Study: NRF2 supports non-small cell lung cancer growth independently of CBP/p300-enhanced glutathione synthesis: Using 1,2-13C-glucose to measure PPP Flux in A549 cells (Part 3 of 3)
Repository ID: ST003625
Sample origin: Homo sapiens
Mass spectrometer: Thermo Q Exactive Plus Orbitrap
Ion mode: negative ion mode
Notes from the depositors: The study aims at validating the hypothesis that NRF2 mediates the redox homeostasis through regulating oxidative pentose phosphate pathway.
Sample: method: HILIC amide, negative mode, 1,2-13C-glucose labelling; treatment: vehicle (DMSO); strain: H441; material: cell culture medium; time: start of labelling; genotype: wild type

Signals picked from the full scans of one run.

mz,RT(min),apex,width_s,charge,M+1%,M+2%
137.023,1.02,2.1e5,3,-,-,-
173.003,1.02,1.5e5,7,-,-,-
239.092,1.02,1.5e5,3,-,-,-
326.140,1.02,1.4e5,3,-,-,-
171.873,1.02,1.2e5,4,-,-,-
439.999,1.02,1.2e5,3,-,-,-
316.188,1.02,1.1e5,2,-,-,-
72.992,1.02,1.0e5,5,-,-,-
99.924,1.02,9.6e4,6,-,-,-
174.954,1.02,9.4e4,4,-,-,-
128.009,1.02,7.2e4,2,-,-,-
149.009,1.02,1.1e6,3,-,-,-
226.061,1.02,9.4e5,3,1,20,-
91.029,1.02,8.1e5,85,-,-,-
135.019,1.02,1.4e5,27,-,-,-
505.135,1.02,1.3e5,3,-,-,-
96.008,1.02,1.2e5,4,-,-,-
119.975,1.02,1.2e5,3,-,-,-
449.312,1.02,1.1e5,3,-,-,-
304.035,1.02,7.6e4,3,-,-,-
243.036,1.03,2.6e5,2,-,-,-
500.244,1.03,2.2e5,2,1,36,-
208.046,1.03,2.0e5,3,-,-,-
150.008,1.03,1.1e5,2,-,-,-
171.011,1.03,9.8e4,3,-,-,-
269.212,1.03,1.3e6,3,1,21,-
96.959,1.03,1.0e6,2,-,-,-
447.134,1.03,8.0e5,3,-,-,-
263.165,1.03,5.5e5,3,1,18,-
185.154,1.03,3.9e5,81,-,-,-
242.038,1.03,2.9e5,3,-,-,-
156.000,1.03,2.9e5,50,-,-,-
169.992,1.03,2.8e5,8,-,-,-
301.060,1.03,2.0e5,2,-,-,-
255.196,1.03,1.3e5,4,-,-,-
168.029,1.03,1.2e5,3,-,-,-
286.912,1.03,8.4e4,4,-,-,-
214.087,1.03,8.1e4,2,-,-,-
213.043,1.03,7.9e4,1,-,-,-
159.065,1.04,3.9e5,4,-,-,-
353.014,1.04,3.1e5,3,1,28,46
253.123,1.04,1.3e5,2,-,-,-
151.039,1.04,1.0e6,2,1,9,-
135.044,1.04,4.2e5,3,-,-,-
144.044,1.04,4.1e5,3,-,-,-
209.968,1.04,2.4e5,4,-,-,-
287.044,1.04,1.8e5,3,-,-,-
405.250,1.04,1.6e5,3,-,-,-
116.079,1.04,9.9e4,4,-,-,-
221.154,1.04,9.4e4,4,-,-,-
227.004,1.04,9.0e4,2,-,-,-
125.990,1.04,7.9e4,3,-,-,-
380.033,1.05,1.0e6,3,1,26,13
315.229,1.05,4.2e5,2,-,-,-
69.008,1.05,3.9e5,34,-,-,-
249.097,1.05,3.7e5,2,-,-,-
249.024,1.05,2.8e5,12,-,-,-
213.055,1.05,1.9e5,2,-,-,-
448.138,1.05,1.6e5,3,-,-,-
136.015,1.05,1.5e5,3,-,-,-
84.950,1.05,1.5e5,4,-,-,-
456.031,1.05,1.4e5,3,-,-,-
301.213,1.05,1.3e5,3,-,-,-
408.224,1.05,1.2e5,2,-,-,-
248.080,1.05,1.2e5,3,-,-,-
277.015,1.05,1.0e5,3,-,-,-
141.091,1.05,1.0e5,7,-,-,-
443.036,1.05,1.0e5,2,-,-,-
255.087,1.05,9.1e4,4,-,-,-
167.931,1.05,7.6e4,3,-,-,-
248.846,1.05,5.5e5,8,-,-,-
82.953,1.05,3.2e5,3,-,-,-
356.172,1.05,3.1e5,3,-,-,-
311.223,1.05,2.5e5,4,-,-,-
253.144,1.05,2.2e5,3,-,-,-
150.001,1.05,1.8e5,3,-,-,-
532.029,1.05,1.3e5,3,-,-,-
132.922,1.05,1.1e5,7,-,-,-
312.019,1.05,8.6e4,2,-,-,-
208.934,1.06,4.6e5,6,-,-,-
210.931,1.06,1.9e5,6,-,-,-
232.924,1.06,1.8e5,6,-,-,-
257.176,1.06,1.6e5,2,-,-,-
232.979,1.06,1.1e5,4,-,-,-
180.033,1.06,1.1e5,3,-,-,-
173.957,1.06,1.1e5,5,-,-,-
285.244,1.06,7.9e4,3,-,-,-
171.138,1.06,5.2e5,37,-,-,-
446.172,1.06,2.0e5,3,1,26,-
146.024,1.06,1.4e5,6,-,-,-
236.105,1.06,1.3e5,3,-,-,-
126.995,1.06,1.2e5,3,-,-,-
180.037,1.06,8.1e4,6,-,-,-
95.951,1.06,8.1e4,5,-,-,-
383.176,1.06,2.9e5,3,-,-,-
195.905,1.06,1.9e5,5,-,-,-
193.086,1.06,1.1e5,3,-,-,-
243.160,1.06,1.0e5,4,-,-,-
318.203,1.06,9.7e4,2,-,-,-
449.150,1.06,8.0e4,2,-,-,-
305.010,1.06,7.4e4,2,-,-,-
271.228,1.07,7.1e5,4,1,16,-
347.200,1.07,2.6e5,3,1,25,34
385.173,1.07,1.9e5,2,-,-,-
313.931,1.07,1.7e5,4,-,-,-
137.035,1.07,9.8e4,4,-,-,-
105.045,1.07,8.9e4,12,-,-,-
441.301,1.07,8.8e4,3,-,-,-
180.102,1.07,2.3e5,3,-,-,-
241.181,1.07,1.8e5,6,1,25,-
272.883,1.07,1.5e5,4,-,-,-
248.948,1.07,1.1e5,5,-,-,-
144.044,1.08,2.2e5,1,-,-,-
284.223,1.08,8.9e4,2,-,-,-
119.946,1.09,2.0e5,6,-,-,-
267.160,1.09,1.5e5,4,-,-,-
62.243,1.09,3.0e5,150,-,-,-
227.165,1.09,1.8e5,4,-,-,-
164.034,1.09,9.7e4,3,-,-,-
169.873,1.09,8.5e4,7,-,-,-
110.975,1.09,8.0e5,3,-,-,-
235.953,1.09,7.2e5,6,-,-,-
415.234,1.09,2.0e5,2,-,-,-
267.037,1.09,9.1e4,4,-,-,-
171.831,1.10,1.7e5,2,-,-,-
125.899,1.10,7.6e4,5,-,-,-
132.867,1.10,3.0e5,6,-,-,-
266.078,1.10,8.9e4,7,-,-,-
129.990,1.11,3.4e5,5,-,-,-
196.852,1.11,3.0e5,4,-,-,-
182.045,1.11,1.7e5,4,-,-,-
63.991,1.11,1.6e5,6,-,-,-
221.082,1.11,9.0e4,4,-,-,-
159.886,1.11,8.3e4,3,-,-,-
243.899,1.11,6.9e5,3,-,-,-
383.881,1.11,5.5e5,18,-,-,-
245.894,1.11,2.7e5,3,-,-,-
365.981,1.11,1.1e5,3,-,-,-
195.855,1.11,8.9e4,3,-,-,-
159.918,1.11,8.4e4,3,-,-,-
222.952,1.11,8.2e4,4,-,-,-
505.240,1.11,7.2e4,1,-,-,-
562.874,1.12,1.3e5,6,-,-,-
143.990,1.12,1.3e5,8,-,-,-
283.191,1.12,1.1e5,3,-,-,-
167.061,1.12,7.8e4,3,-,-,-
229.919,1.12,7.7e4,3,-,-,-
240.902,1.12,2.8e5,2,-,-,-
115.919,1.12,1.5e5,5,-,-,-
62.984,1.12,1.1e5,5,-,-,-
132.899,1.12,9.4e4,5,-,-,-
316.921,1.12,8.9e4,3,-,-,-
250.892,1.12,8.9e4,2,-,-,-
150.055,1.12,7.6e4,3,-,-,-
221.874,1.13,6.1e5,3,-,-,-
259.166,1.13,5.2e5,3,-,-,-
223.872,1.13,4.2e5,3,-,-,-
194.855,1.13,3.4e5,5,-,-,-
142.019,1.13,3.2e5,85,-,-,-
560.876,1.13,2.8e5,6,-,-,-
134.864,1.13,1.6e5,13,-,-,-
169.086,1.13,1.3e5,7,-,-,-
176.842,1.13,1.1e5,17,-,-,-
314.995,1.13,1.0e5,5,-,-,-
287.198,1.13,1.0e5,3,-,-,-
132.995,1.13,7.3e4,4,-,-,-
273.182,1.13,7.2e4,1,-,-,-
353.049,1.13,8.6e5,2,1,24,-
179.037,1.13,7.3e5,20,-,-,-
315.254,1.13,7.0e5,2,1,19,-
136.890,1.13,3.5e5,5,-,-,-
199.144,1.13,1.9e5,2,-,-,-
378.250,1.13,1.6e5,2,-,-,-
135.894,1.13,1.5e5,5,-,-,-
604.851,1.13,1.4e5,3,-,-,-
231.943,1.13,1.4e5,3,-,-,-
517.977,1.13,1.1e5,4,-,-,-
313.239,1.13,1.1e5,4,-,-,-
197.852,1.13,8.4e4,4,-,-,-
268.094,1.13,8.4e4,14,-,-,-
417.873,1.13,7.5e4,3,-,-,-
134.894,1.13,1.2e6,6,-,-,-
123.901,1.13,2.2e5,19,-,-,-
256.192,1.13,2.2e5,2,-,-,-
146.907,1.13,2.1e5,7,-,-,-
162.913,1.13,2.1e5,3,-,-,-
162.939,1.13,1.4e5,6,-,-,-
200.129,1.13,1.3e5,3,-,-,-
211.097,1.13,1.2e5,5,-,-,-
606.850,1.13,1.2e5,5,-,-,-
464.083,1.13,1.2e5,2,-,-,-
219.977,1.13,1.2e5,3,-,-,-
213.882,1.13,1.1e5,3,-,-,-
329.099,1.13,1.1e5,2,-,-,-
136.862,1.13,9.8e4,5,-,-,-
199.097,1.13,8.5e4,4,-,-,-
277.111,1.13,7.2e4,2,-,-,-
401.088,1.14,4.7e5,2,1,28,-
249.103,1.14,4.0e5,2,-,-,-
199.133,1.14,2.3e5,7,-,-,-
245.150,1.14,1.4e5,2,-,-,-
198.850,1.14,1.4e5,2,-,-,-
302.985,1.14,1.2e5,4,-,-,-
122.024,1.14,9.1e4,4,-,-,-
295.078,1.14,7.1e4,3,-,-,-
143.107,1.14,1.0e6,4,1,8,-
129.055,1.14,1.0e6,1,-,-,-
458.010,1.14,4.8e5,2,1,34,18
227.004,1.14,2.9e5,3,-,-,-
213.149,1.14,2.0e5,6,-,-,-
148.969,1.14,1.3e5,7,-,-,-
72.008,1.14,8.7e4,4,-,-,-
243.196,1.14,8.2e4,6,-,-,-
306.014,1.15,1.2e6,2,-,-,-
209.118,1.15,1.0e6,4,-,-,-
242.007,1.15,5.0e5,2,-,-,-
226.006,1.15,3.1e5,3,-,-,-
239.032,1.15,2.5e5,3,-,-,-
253.144,1.15,2.2e5,2,-,-,-
243.018,1.15,2.1e5,3,-,-,-
387.254,1.15,1.6e5,3,-,-,-
308.011,1.15,1.4e5,2,-,-,-
382.012,1.15,1.3e5,2,-,-,-
125.899,1.15,7.9e4,3,-,-,-
239.092,1.15,7.3e4,2,-,-,-
307.013,1.15,1.9e5,2,-,-,-
303.039,1.15,1.6e5,2,-,-,-
221.118,1.15,1.1e5,2,-,-,-
147.962,1.15,9.9e4,5,-,-,-
278.995,1.16,2.2e5,3,-,-,-
167.019,1.16,1.4e5,3,-,-,-
129.055,1.16,1.1e6,3,1,9,-
157.005,1.17,1.3e5,4,-,-,-
151.042,1.17,2.5e5,3,-,-,-
280.992,1.17,1.0e5,3,-,-,-
158.988,1.17,9.5e4,14,-,-,-
248.948,1.17,8.4e4,9,-,-,-
320.100,1.17,7.7e4,2,-,-,-
208.072,1.17,7.7e4,4,-,-,-
135.970,1.18,1.1e6,7,-,-,-
119.016,1.18,1.0e6,4,-,-,-
339.327,1.18,8.2e4,10,-,-,-
285.207,1.18,7.8e4,7,-,-,-
248.944,1.18,9.8e4,5,-,-,-
585.328,1.18,9.1e4,2,-,-,-
127.000,1.19,8.5e5,4,-,-,-
117.927,1.19,5.4e5,1,-,-,-
302.055,1.19,1.4e5,13,-,-,-
90.018,1.19,1.2e5,6,-,-,-
227.128,1.19,8.9e4,6,-,-,-
115.002,1.19,4.5e5,3,-,-,-
133.991,1.19,2.5e5,2,-,-,-
119.946,1.19,2.2e5,4,-,-,-
144.040,1.19,9.1e4,3,-,-,-
129.091,1.20,1.0e6,2,-,-,-
120.019,1.20,7.9e4,20,-,-,-
134.894,1.20,5.8e5,1,-,-,-
127.947,1.20,1.7e5,3,-,-,-
314.930,1.20,7.1e4,5,-,-,-
166.061,1.21,1.3e5,2,-,-,-
82.040,1.21,1.2e5,8,-,-,-
209.934,1.21,8.9e4,2,-,-,-
201.113,1.21,8.7e4,5,-,-,-
124.050,1.21,7.8e4,5,-,-,-
365.267,1.21,7.1e4,5,-,-,-
129.091,1.21,1.3e6,2,1,9,-
95.951,1.21,2.4e5,3,-,-,-
251.059,1.21,1.2e5,7,-,-,-
83.024,1.21,8.0e5,28,-,-,-
305.082,1.21,2.1e5,5,-,-,-
272.883,1.21,1.7e5,4,-,-,-
125.042,1.21,1.4e5,40,-,-,-
85.003,1.21,1.2e5,14,-,-,-
266.078,1.21,8.3e4,4,-,-,-
258.002,1.22,4.0e5,2,-,-,-
112.954,1.22,2.1e5,3,-,-,-
270.208,1.22,1.6e5,2,-,-,-
117.927,1.22,5.8e5,7,-,-,-
238.040,1.22,8.9e4,3,-,-,-
149.023,1.22,8.1e4,4,-,-,-
265.075,1.23,8.4e5,13,-,-,-
267.090,1.23,7.3e5,66,-,-,-
115.002,1.23,5.3e5,5,-,-,-
249.100,1.23,5.1e5,8,-,-,-
94.994,1.23,1.7e5,3,-,-,-
354.086,1.23,1.5e5,3,-,-,-
135.944,1.23,1.2e5,17,-,-,-
215.165,1.23,9.3e4,3,-,-,-
74.006,1.23,8.3e4,1,-,-,-
94.029,1.23,7.0e4,11,-,-,-
433.017,1.23,3.8e5,2,-,-,-
415.095,1.23,2.3e5,1,-,-,-
124.990,1.23,2.3e5,6,-,-,-
429.080,1.23,1.8e5,2,-,-,-
358.151,1.23,1.2e5,1,-,-,-
197.118,1.23,9.4e4,4,-,-,-
401.079,1.23,9.0e4,1,-,-,-
152.985,1.23,8.6e4,2,-,-,-
403.234,1.23,8.1e4,2,-,-,-
289.102,1.24,1.5e6,2,1,21,4
396.087,1.24,1.1e6,1,1,20,-
231.135,1.24,9.9e5,1,1,12,-
119.016,1.24,9.5e5,6,-,-,-
136.990,1.24,4.0e5,3,-,-,-
443.958,1.24,3.7e5,2,1,22,-
418.069,1.24,3.5e5,2,-,-,-
248.843,1.24,3.1e5,2,-,-,-
295.155,1.24,2.5e5,2,-,-,-
507.057,1.24,2.2e5,2,-,-,-
255.121,1.24,2.2e5,1,-,-,-
466.115,1.24,1.5e5,1,-,-,-
471.126,1.24,1.4e5,1,-,-,-
416.939,1.24,1.2e5,2,-,-,-
348.042,1.24,1.1e5,8,-,-,-
498.290,1.24,1.0e5,2,-,-,-
225.113,1.24,9.8e4,2,-,-,-
117.033,1.24,9.5e4,1,-,-,-
87.019,1.24,8.9e4,3,-,-,-
287.223,1.24,8.4e4,2,-,-,-
241.144,1.24,8.3e4,5,-,-,-
141.055,1.24,7.7e4,6,-,-,-
384.097,1.24,7.1e4,3,-,-,-
329.233,1.24,1.4e6,2,1,20,-
115.039,1.24,5.1e5,11,-,-,-
171.113,1.24,3.5e5,1,-,-,-
148.032,1.24,3.1e5,2,-,-,-
185.118,1.24,2.8e5,5,-,-,-
211.097,1.24,2.6e5,2,-,-,-
169.877,1.24,2.5e5,28,-,-,-
159.065,1.24,2.5e5,4,-,-,-
101.034,1.24,2.2e5,2,-,-,-
392.229,1.24,1.8e5,2,-,-,-
187.133,1.24,1.7e5,2,-,-,-
149.000,1.24,1.7e5,1,-,-,-
362.952,1.24,1.4e5,1,-,-,-
168.102,1.24,1.3e5,2,-,-,-
229.050,1.24,1.3e5,1,-,-,-
195.102,1.24,1.2e5,2,-,-,-
95.980,1.24,1.2e5,3,-,-,-
377.200,1.24,1.2e5,1,-,-,-
365.210,1.24,1.2e5,1,-,-,-
371.328,1.24,1.1e5,1,-,-,-
223.097,1.24,1.1e5,2,-,-,-
125.899,1.24,1.1e5,4,-,-,-
200.999,1.24,1.0e5,3,-,-,-
194.038,1.24,1.0e5,2,-,-,-
99.044,1.24,9.2e4,5,-,-,-
201.149,1.24,9.1e4,4,-,-,-
261.109,1.24,8.9e4,1,-,-,-
285.126,1.24,8.8e4,1,-,-,-
128.045,1.24,8.2e4,3,-,-,-
103.039,1.24,7.4e4,6,-,-,-
99.007,1.24,7.1e4,5,-,-,-
101.023,1.25,1.0e6,2,1,4,-
88.011,1.25,9.6e5,2,-,-,-
383.991,1.25,5.0e5,1,1,19,-
255.114,1.25,4.2e5,2,-,-,-
208.054,1.25,3.0e5,2,-,-,-
305.097,1.25,2.3e5,1,-,-,-
89.023,1.25,1.8e5,5,-,-,-
356.972,1.25,1.4e5,1,-,-,-
159.102,1.25,1.4e5,2,-,-,-
327.087,1.25,1.2e5,7,-,-,-
229.039,1.25,1.1e5,6,-,-,-
187.097,1.25,1.1e5,5,-,-,-
302.985,1.25,9.0e4,2,-,-,-
181.086,1.25,8.5e4,2,-,-,-
115.075,1.25,1.1e6,5,1,9,-
370.108,1.25,3.4e5,1,-,-,-
425.123,1.25,2.4e5,6,1,36,-
187.060,1.25,2.2e5,2,-,-,-
143.070,1.25,2.1e5,10,-,-,-
147.011,1.25,1.4e5,24,-,-,-
398.124,1.25,1.2e5,5,-,-,-
274.048,1.25,1.2e5,1,-,-,-
183.102,1.25,9.1e4,3,-,-,-
307.112,1.25,1.1e6,2,1,21,-
101.060,1.25,8.9e5,6,-,-,-
330.032,1.25,8.8e5,6,1,10,-
129.091,1.25,5.1e5,38,-,-,-
303.013,1.25,3.2e5,4,-,-,-
305.010,1.25,1.7e5,3,-,-,-
305.172,1.25,1.6e5,2,-,-,-
298.060,1.25,1.4e5,4,-,-,-
328.071,1.25,1.3e5,3,-,-,-
135.044,1.25,9.4e4,4,-,-,-
113.023,1.25,8.1e4,7,-,-,-
278.153,1.25,7.7e4,1,-,-,-
202.987,1.26,4.8e5,54,-,-,-
327.057,1.26,1.9e5,9,-,-,-
549.104,1.26,8.9e4,2,-,-,-
201.025,1.26,2.6e5,9,-,-,-
173.003,1.26,2.0e5,8,-,-,-
153.030,1.26,1.1e5,12,-,-,-
197.092,1.26,1.0e5,11,-,-,-
154.946,1.27,1.8e5,10,-,-,-
196.011,1.27,1.2e5,3,-,-,-
142.040,1.27,7.4e4,3,-,-,-
213.055,1.27,1.6e5,10,-,-,-
172.957,1.28,9.9e5,19,-,-,-
